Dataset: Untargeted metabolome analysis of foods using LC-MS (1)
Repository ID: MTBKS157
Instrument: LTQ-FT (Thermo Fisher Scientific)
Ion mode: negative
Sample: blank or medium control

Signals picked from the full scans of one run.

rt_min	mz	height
101.41	453.230	8.2e2
101.45	414.231	1.0e3
101.45	640.498	9.6e2
101.45	409.266	9.3e2
101.45	404.252	7.6e2
101.50	451.067	1.0e3
101.50	576.318	9.8e2
101.50	519.958	9.0e2
101.50	733.502	8.9e2
101.50	449.377	8.2e2
101.54	747.517	1.8e3
101.54	724.504	1.6e3
101.54	493.220	1.1e3
101.54	427.232	1.0e3
101.54	493.280	8.7e2
101.59	741.518	2.1e3
101.59	679.492	1.6e3
101.59	279.231	1.4e3
101.59	446.220	1.4e3
101.59	419.262	1.2e3
101.59	506.374	1.1e3
101.59	811.511	7.8e2
101.63	460.347	1.8e3
101.63	673.445	1.8e3
101.63	721.501	1.7e3
101.63	345.226	1.3e3
101.63	516.230	1.2e3
101.63	422.262	1.1e3
101.63	759.626	9.0e2
101.63	1094.910	9.0e2
101.63	303.198	8.2e2
101.63	574.951	8.0e2
101.68	520.210	1.7e3
101.68	706.492	1.6e3
101.68	281.247	1.4e3
101.68	359.260	1.4e3
101.68	1144.907	1.2e3
101.68	638.043	9.5e2
101.68	417.283	8.1e2
101.68	439.262	7.8e2
101.68	458.202	6.9e2
101.72	737.497	2.0e3
101.72	1343.866	1.9e3
101.72	460.350	1.9e3
101.72	957.819	1.8e3
101.72	637.495	1.6e3
101.72	775.619	1.5e3
101.72	533.268	1.4e3
101.72	373.210	1.1e3
101.72	748.521	8.4e2
101.72	527.070	7.7e2
101.72	315.256	6.3e2
101.77	496.345	2.1e3
101.77	1194.901	1.9e3
101.77	751.548	1.7e3
101.77	749.417	1.4e3
101.77	751.456	8.5e2
101.77	781.559	8.3e2
101.77	471.287	7.6e2
101.81	615.513	2.0e3
101.81	351.228	1.9e3
101.81	635.279	1.5e3
101.81	721.537	1.4e3
101.81	797.533	1.2e3
101.81	313.162	1.0e3
101.81	687.478	1.0e3
101.81	647.521	9.2e2
101.86	853.595	2.1e3
101.86	340.201	2.0e3
101.86	755.487	1.7e3
101.86	782.441	1.7e3
101.86	826.437	1.6e3
101.86	490.125	1.3e3
101.86	330.978	1.2e3
101.86	298.155	1.1e3
101.86	868.436	1.1e3
101.86	450.785	1.1e3
101.86	806.500	1.1e3
101.86	303.216	1.0e3
101.86	705.417	8.2e2
101.90	435.293	1.3e3
101.90	552.182	1.2e3
101.90	448.538	1.1e3
101.90	989.807	1.0e3
101.90	787.487	8.0e2
101.94	502.225	1.9e3
101.94	520.335	1.9e3
101.94	719.559	1.7e3
101.94	569.359	1.2e3
101.94	345.262	1.2e3
101.94	574.951	1.0e3
101.94	341.213	1.0e3
101.94	445.245	1.0e3
101.94	822.448	9.7e2
101.94	520.963	9.6e2
101.94	734.524	7.8e2
101.99	765.508	1.7e3
101.99	780.450	1.4e3
101.99	502.283	1.3e3
101.99	790.478	1.2e3
